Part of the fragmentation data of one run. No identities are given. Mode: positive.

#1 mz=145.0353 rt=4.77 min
strong (>30%): 122.019
medium (5-30%): 60.987 78.998 97.008 145.035
weak (<5%): 62.930 80.993 84.960 99.004 104.009 120.023 121.966 140.030

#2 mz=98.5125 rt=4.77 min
strong (>30%): 56.966
weak (<5%): 70.066

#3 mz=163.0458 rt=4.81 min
strong (>30%): 140.030 163.046
medium (5-30%): 80.946 116.966 122.019 138.034 139.982
weak (<5%): 76.929 84.960 98.956 105.034

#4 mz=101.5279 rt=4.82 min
strong (>30%): 56.965 79.018
medium (5-30%): 70.013 88.023
weak (<5%): 59.061 61.008 97.992

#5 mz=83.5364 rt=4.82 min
strong (>30%): 56.050
medium (5-30%): 50.018 64.923

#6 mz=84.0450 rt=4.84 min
strong (>30%): 84.045
medium (5-30%): 56.050

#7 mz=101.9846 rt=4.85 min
strong (>30%): 56.965 79.018
medium (5-30%): 70.013 88.024

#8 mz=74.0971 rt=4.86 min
strong (>30%): 74.097
medium (5-30%): 56.050 57.034
weak (<5%): 57.071 70.960

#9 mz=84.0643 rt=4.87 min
strong (>30%): 56.050
weak (<5%): 67.055

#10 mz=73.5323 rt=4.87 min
strong (>30%): 56.050
medium (5-30%): 52.774 55.011 57.034 61.667

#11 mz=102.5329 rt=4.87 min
strong (>30%): 56.965 79.018
medium (5-30%): 70.013 88.023

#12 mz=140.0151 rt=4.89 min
strong (>30%): 74.097
medium (5-30%): 56.966 114.089 116.972
weak (<5%): 57.936 58.066 102.087 112.076 116.965

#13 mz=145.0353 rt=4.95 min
strong (>30%): 122.019
medium (5-30%): 60.987 78.998 97.008 145.035
weak (<5%): 62.930 80.993 84.960 99.004 104.009 120.024 121.966 140.030

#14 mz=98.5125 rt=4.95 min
strong (>30%): 56.965
weak (<5%): 70.066

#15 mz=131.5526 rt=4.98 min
strong (>30%): 86.097 99.004 122.019
medium (5-30%): 78.998 80.993 97.008
weak (<5%): 60.987 69.071 104.009 120.024 126.998

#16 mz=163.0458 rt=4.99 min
strong (>30%): 140.030 163.046
medium (5-30%): 80.945 116.966 122.019 138.034 139.982
weak (<5%): 84.961 97.008 105.034

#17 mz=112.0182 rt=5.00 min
strong (>30%): 56.965 77.013 86.018 89.002 98.008
medium (5-30%): 68.008 73.908 95.024 97.010

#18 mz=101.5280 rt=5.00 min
strong (>30%): 56.965 79.018
medium (5-30%): 70.013 88.024
weak (<5%): 59.061 61.008 97.992

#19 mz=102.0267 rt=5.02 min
strong (>30%): 56.965 79.018
medium (5-30%): 70.013 88.023

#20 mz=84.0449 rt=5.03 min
strong (>30%): 84.045
medium (5-30%): 56.050
weak (<5%): 57.992

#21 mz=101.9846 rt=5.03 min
strong (>30%): 56.965 79.018
medium (5-30%): 70.013 88.024
weak (<5%): 61.008

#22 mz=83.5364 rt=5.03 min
strong (>30%): 56.050
medium (5-30%): 57.075 63.067

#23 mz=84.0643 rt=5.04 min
strong (>30%): 56.050
weak (<5%): 69.058 80.053

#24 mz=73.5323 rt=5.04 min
strong (>30%): 56.050 57.034
medium (5-30%): 52.786 55.157 62.466 66.483

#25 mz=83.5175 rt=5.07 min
strong (>30%): 56.050 70.829
medium (5-30%): 61.890 65.483

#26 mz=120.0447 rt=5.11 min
strong (>30%): 102.092
medium (5-30%): 74.061 92.050 120.045
weak (<5%): 113.054

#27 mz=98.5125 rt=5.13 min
strong (>30%): 56.966
weak (<5%): 57.045 70.066 70.990

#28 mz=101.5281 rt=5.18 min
strong (>30%): 56.965 79.018
medium (5-30%): 70.013 88.024
weak (<5%): 59.061 61.008 97.992

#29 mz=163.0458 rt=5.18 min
strong (>30%): 140.030 163.046
medium (5-30%): 116.966 122.019 138.034 139.982
weak (<5%): 56.965 80.946 84.960 98.956 105.034 120.024 145.035

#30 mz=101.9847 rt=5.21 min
strong (>30%): 56.966 79.018
medium (5-30%): 70.013 88.024

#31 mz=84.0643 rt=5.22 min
strong (>30%): 56.050
weak (<5%): 75.891

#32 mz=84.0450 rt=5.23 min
strong (>30%): 84.045
medium (5-30%): 56.050

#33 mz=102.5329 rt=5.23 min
strong (>30%): 56.965 79.018
medium (5-30%): 70.013 88.024
weak (<5%): 97.029

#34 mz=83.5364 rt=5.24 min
strong (>30%): 56.050 71.176 71.179
medium (5-30%): 51.511 51.854

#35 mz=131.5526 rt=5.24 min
strong (>30%): 86.097 99.004 122.019
medium (5-30%): 78.998 97.008
weak (<5%): 60.987 69.071 80.993 104.009 120.024

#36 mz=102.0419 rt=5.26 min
strong (>30%): 56.965 79.018
medium (5-30%): 70.013 88.024

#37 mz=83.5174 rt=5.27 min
strong (>30%): 56.050 71.911 73.035

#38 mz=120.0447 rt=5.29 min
strong (>30%): 102.092
medium (5-30%): 74.061 92.050 120.045

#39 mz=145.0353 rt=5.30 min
strong (>30%): 122.019
medium (5-30%): 78.998 97.008 121.966 145.035
weak (<5%): 60.987 62.930 84.960 99.004 104.009 120.024 140.030

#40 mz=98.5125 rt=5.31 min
strong (>30%): 56.965
weak (<5%): 70.066 70.990

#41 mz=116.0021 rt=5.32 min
strong (>30%): 70.066
medium (5-30%): 56.965
weak (<5%): 60.045 72.057 74.024 74.938 76.018 88.076

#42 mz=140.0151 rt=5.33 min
strong (>30%): 74.097
medium (5-30%): 56.966 114.089 116.972
weak (<5%): 57.033 94.065 98.060

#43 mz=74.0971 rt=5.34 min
strong (>30%): 74.097
medium (5-30%): 56.050 57.034
weak (<5%): 57.070 71.479 71.483

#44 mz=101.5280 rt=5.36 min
strong (>30%): 56.965 79.018
medium (5-30%): 70.013 88.024
weak (<5%): 59.061 61.008 97.992

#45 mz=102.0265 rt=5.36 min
strong (>30%): 56.965 79.018
medium (5-30%): 70.013 88.024

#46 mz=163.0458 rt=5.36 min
strong (>30%): 140.030 163.046
medium (5-30%): 80.945 116.966 122.019 138.034 139.982
weak (<5%): 76.929 84.960 98.956 105.034

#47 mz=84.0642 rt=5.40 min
strong (>30%): 56.050
medium (5-30%): 57.071

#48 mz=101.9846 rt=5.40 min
strong (>30%): 56.965 79.018
medium (5-30%): 70.013 88.023

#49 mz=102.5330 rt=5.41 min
strong (>30%): 56.965 79.018
medium (5-30%): 70.013 88.024
weak (<5%): 69.920 86.983 97.029

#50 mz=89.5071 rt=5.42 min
strong (>30%): 72.081
medium (5-30%): 61.029 72.045
weak (<5%): 69.971

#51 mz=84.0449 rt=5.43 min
strong (>30%): 84.045
medium (5-30%): 56.050

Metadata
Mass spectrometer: Q Exactive Plus
Study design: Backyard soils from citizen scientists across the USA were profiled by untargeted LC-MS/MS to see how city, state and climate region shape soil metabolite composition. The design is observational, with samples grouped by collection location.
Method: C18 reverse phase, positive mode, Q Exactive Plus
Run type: blank
Study: Universtiy of Oklahoma USA soils 2019
